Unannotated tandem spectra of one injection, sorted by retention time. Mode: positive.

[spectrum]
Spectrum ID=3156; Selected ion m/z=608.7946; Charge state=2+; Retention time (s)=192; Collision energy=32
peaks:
618.3242 → 4
608.7949 → 100
600.2840 → 4
419.2248 → 4
240.1354 → 5
234.1081 → 11
217.0822 → 4
186.1237 → 7
147.0766 → 10
130.0500 → 10
129.1024 → 39
102.0552 → 12
84.0808 → 16
84.0445 → 8

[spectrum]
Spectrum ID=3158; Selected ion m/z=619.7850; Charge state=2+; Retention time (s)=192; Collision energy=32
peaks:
768.3964 → 2
640.3093 → 6
619.7859 → 100
611.2709 → 6
610.7833 → 3
441.2090 → 3
407.1980 → 3
256.0902 → 4
240.1365 → 2
147.0767 → 5
140.0706 → 3
130.0503 → 5
129.1022 → 12
102.0551 → 8

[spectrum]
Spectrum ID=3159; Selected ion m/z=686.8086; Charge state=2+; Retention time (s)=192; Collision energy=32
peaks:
946.4262 → 14
703.3445 → 11
686.8091 → 100
678.2946 → 18
677.8008 → 17
629.7888 → 27
532.2761 → 12
445.2401 → 30
265.0831 → 14
261.1577 → 11
212.1039 → 20
195.0758 → 17
186.1242 → 16
129.1025 → 45

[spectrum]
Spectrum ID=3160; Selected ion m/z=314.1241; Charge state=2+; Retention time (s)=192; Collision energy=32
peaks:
314.1221 → 84
306.1119 → 11
305.6109 → 42
300.0623 → 12
292.1143 → 23
291.6136 → 100
250.0960 → 13
241.0897 → 23
227.5899 → 23
227.0926 → 71
218.0877 → 11
212.0871 → 15
170.5481 → 13
84.0445 → 24

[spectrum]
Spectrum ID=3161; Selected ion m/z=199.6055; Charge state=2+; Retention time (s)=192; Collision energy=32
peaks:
269.1635 → 17
250.1195 → 20
191.0920 → 59
184.9695 → 47
183.9123 → 22
171.0877 → 81
168.9741 → 13
168.0898 → 28
156.0781 → 100
130.0499 → 21
110.0714 → 46
86.0601 → 28
84.0444 → 70
74.0966 → 23

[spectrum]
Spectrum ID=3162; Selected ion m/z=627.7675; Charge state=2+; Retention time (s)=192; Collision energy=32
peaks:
627.7685 → 100
619.7509 → 3
619.2569 → 10
618.7623 → 6
606.2535 → 4
605.7547 → 11
597.2427 → 4
596.7504 → 2
563.7424 → 4
511.2179 → 5
489.2017 → 4
392.6844 → 6
276.1339 → 4
129.1024 → 5

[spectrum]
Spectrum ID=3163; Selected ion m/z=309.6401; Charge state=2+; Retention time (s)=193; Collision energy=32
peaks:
246.6080 → 13
213.1233 → 100
195.1132 → 21
147.0767 → 12
136.0751 → 10
133.0613 → 8
130.0503 → 18
126.0550 → 22
116.0708 → 14
102.0550 → 9
98.0599 → 10
86.0965 → 20
84.0444 → 29
70.0653 → 39

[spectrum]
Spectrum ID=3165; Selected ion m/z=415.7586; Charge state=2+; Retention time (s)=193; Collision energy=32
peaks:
589.3318 → 11
490.2633 → 8
415.7588 → 54
337.1509 → 8
262.1364 → 8
226.1195 → 9
186.1241 → 17
159.0770 → 11
141.0656 → 10
129.1024 → 100
102.0550 → 7
86.0966 → 10
84.0809 → 64
84.0444 → 10

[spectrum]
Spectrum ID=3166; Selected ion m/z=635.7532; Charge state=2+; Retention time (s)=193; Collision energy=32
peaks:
635.7547 → 100
627.2485 → 27
626.7490 → 40
614.2398 → 16
613.7427 → 36
605.2469 → 14
604.7368 → 16
584.7382 → 30
584.2412 → 57
575.2343 → 22
562.7309 → 16
562.2275 → 27
234.1090 → 13
129.1023 → 43

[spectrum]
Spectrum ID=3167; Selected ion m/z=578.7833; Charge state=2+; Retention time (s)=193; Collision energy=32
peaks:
578.7833 → 100
556.2811 → 17
419.2227 → 12
234.1111 → 10
231.0970 → 16
203.1040 → 22
195.0848 → 8
147.0770 → 10
140.0706 → 11
130.0511 → 8
129.1023 → 10
110.0717 → 24
101.0707 → 9
84.0441 → 9

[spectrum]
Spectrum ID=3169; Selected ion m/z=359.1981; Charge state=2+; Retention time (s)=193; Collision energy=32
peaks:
623.1761 → 9
421.4414 → 9
359.1982 → 100
350.6945 → 16
350.1925 → 57
302.6566 → 26
293.6518 → 25
130.2938 → 9
116.0707 → 10
110.0715 → 9
102.0550 → 11
86.0963 → 17
84.0445 → 21
70.0655 → 21

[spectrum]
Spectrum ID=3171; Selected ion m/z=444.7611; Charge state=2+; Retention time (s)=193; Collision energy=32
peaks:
647.3398 → 10
548.2707 → 7
444.7614 → 85
436.2484 → 10
419.2241 → 8
234.1085 → 8
197.1655 → 9
186.1240 → 19
147.0762 → 8
130.0500 → 6
129.1024 → 100
101.1075 → 8
86.0965 → 6
84.0808 → 76

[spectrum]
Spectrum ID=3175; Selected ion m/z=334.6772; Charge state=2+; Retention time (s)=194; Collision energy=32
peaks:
647.3012 → 14
531.2855 → 11
418.2049 → 12
334.6765 → 58
278.6349 → 6
278.1336 → 29
222.9488 → 6
155.0926 → 7
140.0691 → 10
112.0880 → 9
110.0713 → 100
86.0969 → 8
84.0442 → 6
70.0652 → 11

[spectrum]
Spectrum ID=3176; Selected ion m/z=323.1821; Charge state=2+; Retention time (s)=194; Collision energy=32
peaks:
552.6939 → 31
433.2058 → 33
323.1811 → 36
308.8993 → 100
258.8660 → 77
218.8677 → 83
187.1083 → 41
129.1032 → 46
102.0544 → 46
86.0970 → 49
84.0818 → 36
84.0444 → 67
72.0807 → 100
70.0647 → 60

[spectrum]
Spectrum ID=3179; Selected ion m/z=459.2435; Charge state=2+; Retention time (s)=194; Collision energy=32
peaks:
459.2440 → 100
451.2294 → 14
450.7304 → 46
414.7362 → 5
402.2221 → 12
344.1982 → 8
336.6764 → 5
335.6849 → 7
271.1645 → 5
203.1031 → 8
102.0550 → 4
86.0968 → 5
84.0448 → 5
74.0601 → 12

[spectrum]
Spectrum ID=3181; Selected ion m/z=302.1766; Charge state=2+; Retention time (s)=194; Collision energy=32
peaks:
456.2119 → 18
455.2242 → 16
341.1823 → 12
293.6713 → 16
293.1715 → 50
270.6628 → 12
270.1691 → 10
262.1481 → 9
184.1089 → 10
132.1021 → 15
129.1024 → 51
86.0965 → 100
84.0809 → 15
84.0445 → 17

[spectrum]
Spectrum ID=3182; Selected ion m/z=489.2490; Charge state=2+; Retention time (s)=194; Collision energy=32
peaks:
750.3661 → 22
489.2466 → 30
471.2427 → 17
228.1347 → 28
216.0973 → 14
193.0822 → 36
175.0713 → 16
129.1014 → 25
117.1032 → 22
106.0500 → 29
101.0710 → 20
84.0812 → 27
84.0445 → 26
72.0808 → 100

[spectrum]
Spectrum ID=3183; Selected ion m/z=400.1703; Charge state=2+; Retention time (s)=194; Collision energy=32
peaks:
501.2439 → 12
391.2029 → 11
348.1409 → 11
140.0344 → 13
116.0707 → 58
113.0711 → 11
112.0876 → 13
110.0716 → 12
98.0236 → 10
88.0394 → 19
87.0556 → 14
84.0447 → 10
72.0808 → 19
70.0653 → 100

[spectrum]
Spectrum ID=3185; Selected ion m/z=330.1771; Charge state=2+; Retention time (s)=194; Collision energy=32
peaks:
531.2920 → 16
496.2514 → 27
468.2575 → 19
383.1692 → 61
321.6732 → 44
321.1722 → 94
312.6582 → 12
257.1435 → 18
147.0766 → 35
130.0501 → 61
102.0550 → 29
101.0710 → 21
86.0965 → 36
84.0445 → 100

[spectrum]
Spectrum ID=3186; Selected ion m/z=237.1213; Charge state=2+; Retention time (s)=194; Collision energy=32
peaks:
225.0792 → 6
223.0636 → 100
222.9782 → 28
218.9789 → 9
207.0708 → 19
207.0328 → 6
206.9800 → 15
204.9632 → 15
192.9638 → 13
188.9700 → 9
174.9539 → 8
124.0764 → 12
107.0528 → 9
73.0469 → 12

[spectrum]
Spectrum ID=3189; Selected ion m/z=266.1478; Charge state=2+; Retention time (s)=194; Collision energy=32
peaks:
317.1929 → 3
249.1233 → 4
187.1084 → 2
120.0811 → 100

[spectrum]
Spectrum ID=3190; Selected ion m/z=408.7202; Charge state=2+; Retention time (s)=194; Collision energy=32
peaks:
408.7198 → 100
400.7061 → 17
400.2073 → 56
351.6973 → 16
344.1992 → 7
286.1506 → 9
279.6771 → 9
271.1657 → 7
112.0872 → 7
110.0713 → 7
102.0551 → 11
86.0964 → 13
84.0446 → 18
70.0651 → 10

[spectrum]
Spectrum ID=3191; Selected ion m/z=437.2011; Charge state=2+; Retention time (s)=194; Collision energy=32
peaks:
512.2403 → 9
511.9067 → 36
384.1816 → 12
215.1391 → 12
187.1442 → 100
157.0972 → 10
142.1228 → 9
129.1024 → 22
110.0714 → 25
101.0710 → 20
86.0964 → 17
84.0808 → 22
84.0445 → 12
70.0652 → 83

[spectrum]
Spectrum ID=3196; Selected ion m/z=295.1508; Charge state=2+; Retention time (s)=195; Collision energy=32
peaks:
287.1602 → 27
279.7889 → 25
277.1500 → 42
276.9813 → 85
274.1124 → 42
273.7829 → 22
264.9902 → 24
248.9892 → 39
218.8685 → 37
196.9169 → 21
110.0714 → 100
86.0964 → 46
84.0441 → 56
70.0654 → 27

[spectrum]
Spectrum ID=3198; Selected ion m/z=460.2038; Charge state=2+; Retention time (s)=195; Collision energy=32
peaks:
661.3170 → 30
460.2030 → 45
373.1724 → 38
355.1623 → 46
262.1394 → 48
259.0922 → 45
240.1340 → 42
239.1497 → 23
130.0499 → 41
129.1024 → 100
102.0550 → 86
84.0808 → 34
84.0444 → 76
72.0809 → 47

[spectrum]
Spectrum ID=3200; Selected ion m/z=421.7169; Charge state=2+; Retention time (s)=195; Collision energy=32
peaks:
705.3626 → 5
590.3404 → 8
577.2706 → 6
462.2448 → 6
421.7172 → 93
412.7149 → 5
358.1674 → 6
357.6706 → 22
253.0924 → 15
181.1093 → 5
175.1201 → 4
129.1029 → 5
110.0716 → 100
84.0809 → 5

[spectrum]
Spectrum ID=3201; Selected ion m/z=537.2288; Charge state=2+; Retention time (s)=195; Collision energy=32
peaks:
814.3255 → 16
797.2985 → 14
796.3159 → 17
556.2405 → 14
528.7296 → 19
528.2198 → 14
428.1823 → 23
407.6698 → 14
347.1555 → 20
260.1244 → 100
185.0922 → 49
157.0971 → 44
101.0709 → 14
84.0441 → 17

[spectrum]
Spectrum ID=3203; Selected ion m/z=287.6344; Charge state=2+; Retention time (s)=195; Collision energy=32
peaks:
332.1722 → 21
304.1772 → 13
265.6402 → 10
257.6277 → 17
257.1265 → 56
195.1147 → 22
182.0812 → 22
166.5897 → 12
165.0548 → 25
152.5923 → 49
136.0759 → 100
110.0966 → 17
110.0712 → 48
84.0808 → 11

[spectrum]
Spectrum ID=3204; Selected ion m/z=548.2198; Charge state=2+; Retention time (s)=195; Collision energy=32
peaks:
998.3725 → 17
911.3461 → 7
783.2877 → 8
668.2627 → 10
548.2197 → 100
540.2070 → 7
539.7103 → 5
539.2123 → 6
428.1722 → 5
381.1522 → 5
260.1245 → 6
185.0924 → 10
157.0971 → 11
101.0708 → 6

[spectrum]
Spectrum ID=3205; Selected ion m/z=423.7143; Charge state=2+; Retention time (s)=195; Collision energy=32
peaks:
452.2244 → 15
423.7161 → 40
395.2051 → 9
306.1561 → 8
295.1444 → 8
284.1363 → 11
159.0771 → 11
147.0768 → 20
130.0500 → 15
129.1018 → 12
110.0714 → 100
101.0713 → 9
86.0967 → 23
84.0441 → 15

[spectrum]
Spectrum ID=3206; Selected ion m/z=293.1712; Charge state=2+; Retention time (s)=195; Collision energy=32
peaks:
472.2513 → 18
293.1715 → 66
270.6617 → 21
264.9641 → 24
228.1182 → 19
212.1021 → 19
202.9637 → 17
184.1076 → 25
136.0760 → 85
132.1011 → 18
129.1023 → 25
86.0966 → 100
84.0444 → 18
83.0603 → 19

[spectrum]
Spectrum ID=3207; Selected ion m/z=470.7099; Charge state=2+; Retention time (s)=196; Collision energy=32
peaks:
827.3153 → 14
584.2324 → 15
470.7128 → 38
406.6757 → 15
244.0920 → 16
213.0974 → 27
201.1234 → 23
195.0869 → 30
136.0612 → 15
133.0613 → 14
129.1019 → 23
110.0715 → 51
86.0965 → 100
84.0444 → 30

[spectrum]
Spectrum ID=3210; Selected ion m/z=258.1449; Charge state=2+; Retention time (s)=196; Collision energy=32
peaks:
305.1822 → 20
243.9364 → 21
195.1147 → 32
167.0896 → 20
165.0576 → 18
164.9007 → 20
153.0937 → 35
152.5920 → 23
137.0791 → 45
136.0758 → 100
110.0970 → 28
110.0716 → 38
104.1071 → 64
72.0811 → 28

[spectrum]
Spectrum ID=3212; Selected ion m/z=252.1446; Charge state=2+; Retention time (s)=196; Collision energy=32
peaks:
237.9071 → 100
207.9818 → 71
182.6588 → 32
137.0796 → 60
136.0752 → 58
129.1027 → 83
120.9091 → 33
120.0809 → 64
113.2434 → 35
110.0710 → 36
86.0963 → 78
84.0812 → 63
84.0451 → 41
70.0292 → 74

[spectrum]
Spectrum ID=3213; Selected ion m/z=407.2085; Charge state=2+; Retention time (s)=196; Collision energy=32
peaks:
504.5807 → 15
504.2466 → 20
378.6871 → 14
378.4377 → 17
129.1025 → 32
110.0716 → 32
105.0661 → 16
101.0711 → 11
86.0965 → 87
84.0809 → 34
84.0446 → 22
70.0653 → 100
69.0701 → 11
60.0447 → 13

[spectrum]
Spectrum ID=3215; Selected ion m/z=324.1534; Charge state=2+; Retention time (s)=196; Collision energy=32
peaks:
433.2029 → 71
415.1948 → 14
241.1306 → 10
187.1080 → 100
148.0608 → 12
142.0855 → 15
130.0504 → 11
127.0864 → 17
112.0868 → 13
102.0553 → 18
88.0392 → 20
84.0443 → 17
72.0808 → 30
70.0651 → 15

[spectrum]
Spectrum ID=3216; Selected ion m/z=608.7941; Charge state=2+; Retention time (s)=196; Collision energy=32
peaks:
805.8046 → 36
805.2980 → 35
535.2198 → 28
534.7139 → 67
234.1088 → 30
187.1456 → 49
147.0762 → 21
130.0494 → 24
129.1024 → 100
110.0714 → 24
102.0553 → 33
86.0964 → 21
84.0810 → 46
84.0443 → 24

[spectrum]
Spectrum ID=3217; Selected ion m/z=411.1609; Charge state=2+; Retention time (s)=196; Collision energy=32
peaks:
508.6776 → 42
508.1827 → 87
185.0799 → 56
157.0857 → 39
136.0755 → 83
129.1025 → 73
110.0717 → 84
105.0659 → 54
102.0551 → 41
101.0707 → 40
84.0807 → 77
84.0444 → 87
74.0475 → 39
60.0449 → 100

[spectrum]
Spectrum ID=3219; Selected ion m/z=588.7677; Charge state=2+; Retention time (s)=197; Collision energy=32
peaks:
961.4393 → 17
633.2934 → 7
588.7688 → 100
287.1342 → 11
276.1544 → 12
216.0981 → 46
199.0711 → 8
195.0871 → 9
181.0612 → 14
167.0930 → 8
129.1026 → 12
110.0716 → 36
105.0661 → 42
84.0808 → 7

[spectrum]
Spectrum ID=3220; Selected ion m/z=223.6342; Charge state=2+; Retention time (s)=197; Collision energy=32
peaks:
375.2246 → 3
244.1302 → 8
228.0220 → 7
227.0217 → 35
226.1158 → 7
226.0436 → 90
210.0121 → 5
209.0116 → 27
208.0331 → 21
207.0325 → 100
198.1245 → 5
129.1022 → 23
84.0804 → 6
56.2568 → 3

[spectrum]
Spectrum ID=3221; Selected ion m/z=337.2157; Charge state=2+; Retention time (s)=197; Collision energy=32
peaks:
545.3297 → 14
432.2448 → 12
337.2165 → 36
329.2011 → 9
328.7018 → 26
315.1650 → 12
204.1343 → 23
185.1644 → 8
147.1130 → 8
130.0860 → 10
129.1024 → 53
86.0964 → 9
84.0809 → 100
72.0806 → 11

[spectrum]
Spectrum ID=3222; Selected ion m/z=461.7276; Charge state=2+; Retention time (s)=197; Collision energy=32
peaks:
760.3799 → 9
661.3101 → 9
424.2094 → 9
262.1394 → 11
240.1346 → 12
216.1341 → 11
163.0716 → 100
145.0604 → 10
130.0500 → 13
129.1024 → 54
102.0552 → 28
84.0810 → 28
84.0443 → 24
72.0809 → 48

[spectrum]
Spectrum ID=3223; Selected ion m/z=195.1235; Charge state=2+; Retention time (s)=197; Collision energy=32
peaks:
260.1982 → 6
257.1606 → 6
240.1342 → 18
222.1240 → 7
167.9720 → 5
163.1156 → 13
149.9614 → 19
129.1024 → 100
106.5734 → 6
105.9350 → 11
86.0965 → 64
84.0809 → 29
84.0445 → 30
69.0702 → 7

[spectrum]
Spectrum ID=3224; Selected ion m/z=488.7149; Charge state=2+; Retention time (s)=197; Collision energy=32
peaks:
661.3150 → 48
488.7130 → 56
424.1929 → 25
262.1383 → 44
240.1336 → 32
187.0715 → 72
159.0766 → 53
141.0659 → 42
130.0502 → 37
129.1023 → 100
102.0549 → 26
84.0807 → 35
84.0445 → 40
72.0808 → 27

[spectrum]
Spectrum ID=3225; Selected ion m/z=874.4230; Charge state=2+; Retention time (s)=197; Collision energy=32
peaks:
874.4139 → 100
865.9122 → 5
865.4312 → 5
768.3423 → 7
767.8510 → 23
767.3606 → 30
758.8464 → 4
758.3549 → 4
428.1766 → 5
261.1568 → 4
195.0872 → 6
187.1443 → 22
157.0975 → 4
129.1024 → 8

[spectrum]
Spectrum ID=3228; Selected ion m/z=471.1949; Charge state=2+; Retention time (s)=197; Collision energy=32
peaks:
592.2839 → 52
591.7830 → 78
591.2946 → 41
201.1232 → 79
200.1401 → 77
183.1128 → 26
133.0609 → 28
129.1022 → 61
110.0715 → 100
88.0394 → 63
87.0553 → 31
86.0965 → 87
84.0812 → 42
84.0442 → 53

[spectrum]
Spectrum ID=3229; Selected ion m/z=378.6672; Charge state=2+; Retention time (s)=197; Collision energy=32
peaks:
501.2443 → 20
350.0448 → 17
167.0832 → 12
129.1020 → 46
120.0807 → 19
116.0711 → 40
113.0711 → 18
110.0709 → 52
105.0679 → 11
84.0812 → 36
84.0446 → 39
70.0652 → 100
70.0289 → 14
60.0448 → 15

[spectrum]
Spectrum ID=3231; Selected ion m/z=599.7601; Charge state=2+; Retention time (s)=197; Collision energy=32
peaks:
983.4288 → 11
895.3163 → 5
790.8244 → 8
599.7634 → 100
526.7363 → 10
526.2294 → 11
302.7798 → 5
250.7588 → 5
216.0990 → 8
187.1449 → 6
129.1034 → 23
110.0720 → 21
105.0665 → 11
84.0812 → 19

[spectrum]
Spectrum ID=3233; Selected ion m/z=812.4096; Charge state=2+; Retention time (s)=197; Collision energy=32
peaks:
812.4024 → 100
804.4010 → 3
803.8952 → 7
803.4030 → 5
756.3637 → 3
755.8599 → 6
739.3414 → 3
707.3384 → 3
332.1898 → 4
261.1560 → 3
226.1201 → 2
216.0978 → 4
183.1501 → 3
129.1027 → 11

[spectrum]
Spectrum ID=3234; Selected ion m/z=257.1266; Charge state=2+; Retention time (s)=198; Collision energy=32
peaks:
242.9299 → 49
240.1353 → 24
240.0866 → 12
228.9102 → 11
224.9181 → 14
200.9181 → 18
182.9072 → 13
162.8993 → 22
152.5931 → 11
140.0688 → 14
136.0756 → 12
129.1026 → 100
125.0709 → 19
84.9603 → 16

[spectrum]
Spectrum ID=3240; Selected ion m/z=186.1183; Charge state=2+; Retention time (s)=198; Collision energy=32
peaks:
257.1605 → 4
240.1342 → 11
222.1242 → 6
195.1143 → 3
163.1151 → 3
139.0867 → 3
130.1058 → 5
129.1025 → 100
126.0551 → 6
106.5735 → 5
86.0965 → 59
84.0809 → 31
84.0446 → 30
69.0702 → 6

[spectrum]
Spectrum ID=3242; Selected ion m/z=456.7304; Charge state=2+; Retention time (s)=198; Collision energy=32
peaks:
757.3746 → 10
729.3849 → 7
644.2982 → 5
516.2438 → 5
456.7305 → 100
341.6862 → 8
231.0975 → 8
203.1025 → 10
156.0770 → 70
112.0865 → 5
110.0715 → 57
86.0962 → 6
84.0442 → 6
74.0602 → 13

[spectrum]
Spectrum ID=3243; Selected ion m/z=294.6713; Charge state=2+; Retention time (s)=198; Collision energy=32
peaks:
489.2656 → 10
472.2453 → 12
471.2567 → 8
361.2072 → 5
355.1594 → 6
294.6723 → 12
276.1447 → 5
240.1360 → 12
239.1507 → 13
228.1330 → 5
129.1025 → 30
84.0810 → 9
72.0809 → 100
55.0545 → 9

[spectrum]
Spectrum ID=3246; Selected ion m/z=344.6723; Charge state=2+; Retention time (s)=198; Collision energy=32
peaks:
461.2288 → 9
460.2257 → 63
229.1165 → 10
202.1265 → 6
201.1236 → 100
183.1132 → 8
175.1205 → 10
156.1020 → 9
141.1026 → 9
110.0723 → 12
88.0394 → 9
86.0966 → 33
84.0444 → 8
70.0649 → 7

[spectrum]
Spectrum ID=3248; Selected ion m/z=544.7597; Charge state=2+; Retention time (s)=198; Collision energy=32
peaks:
544.7592 → 100
536.2532 → 16
535.7535 → 17
485.2264 → 7
471.2307 → 13
257.1244 → 10
239.1117 → 8
136.0754 → 6
129.1022 → 20
120.0810 → 49
110.0715 → 54
101.0712 → 17
84.0810 → 13
84.0446 → 15

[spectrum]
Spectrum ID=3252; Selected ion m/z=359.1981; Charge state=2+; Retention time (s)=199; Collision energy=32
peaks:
359.1962 → 100
350.1950 → 23
302.6562 → 23
293.6538 → 7
230.6289 → 8
195.0881 → 9
139.8457 → 7
136.0760 → 23
129.1029 → 14
110.0715 → 16
86.0971 → 16
84.0810 → 13
84.0452 → 16
70.0652 → 9

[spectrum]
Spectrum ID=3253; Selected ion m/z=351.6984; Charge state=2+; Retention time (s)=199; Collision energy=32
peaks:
351.6980 → 100
295.6575 → 13
295.1562 → 52
287.1797 → 12
286.1510 → 14
222.6558 → 15
175.1190 → 12
166.1137 → 17
115.0866 → 13
112.0870 → 20
102.0550 → 35
86.0964 → 33
84.0444 → 76
70.0652 → 37

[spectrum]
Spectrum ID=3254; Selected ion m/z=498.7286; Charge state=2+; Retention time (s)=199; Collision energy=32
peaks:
592.6089 → 12
592.2740 → 17
444.7031 → 14
200.1386 → 21
195.0875 → 10
187.1442 → 43
156.0774 → 12
129.1023 → 30
110.0714 → 100
101.0706 → 13
88.0396 → 11
86.0964 → 38
84.0808 → 25
84.0446 → 17

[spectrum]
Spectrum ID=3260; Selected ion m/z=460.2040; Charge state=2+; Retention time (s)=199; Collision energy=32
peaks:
661.3107 → 39
355.1591 → 59
262.1385 → 43
259.0903 → 30
240.1339 → 41
175.1200 → 36
130.0492 → 33
129.1033 → 100
110.0712 → 43
102.0546 → 72
84.0813 → 40
84.0439 → 88
72.0805 → 31
70.0649 → 56

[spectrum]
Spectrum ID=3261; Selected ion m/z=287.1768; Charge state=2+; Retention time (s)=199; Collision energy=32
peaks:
287.1772 → 100
278.6671 → 7
278.1721 → 7
248.6478 → 7
231.1362 → 12
230.6351 → 64
222.6575 → 8
222.1238 → 6
221.6297 → 10
175.1192 → 8
112.0871 → 7
86.0965 → 12
84.0445 → 13
70.0653 → 11

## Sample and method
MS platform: Thermo Q Exactive HF-X Orbitrap
This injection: run type: pooled QC; chromatography: Reversed phase; Acquity UPLC HSS T3 C18 (100 x 2.1mm, 1.8um); material: Seminal plasma
Title: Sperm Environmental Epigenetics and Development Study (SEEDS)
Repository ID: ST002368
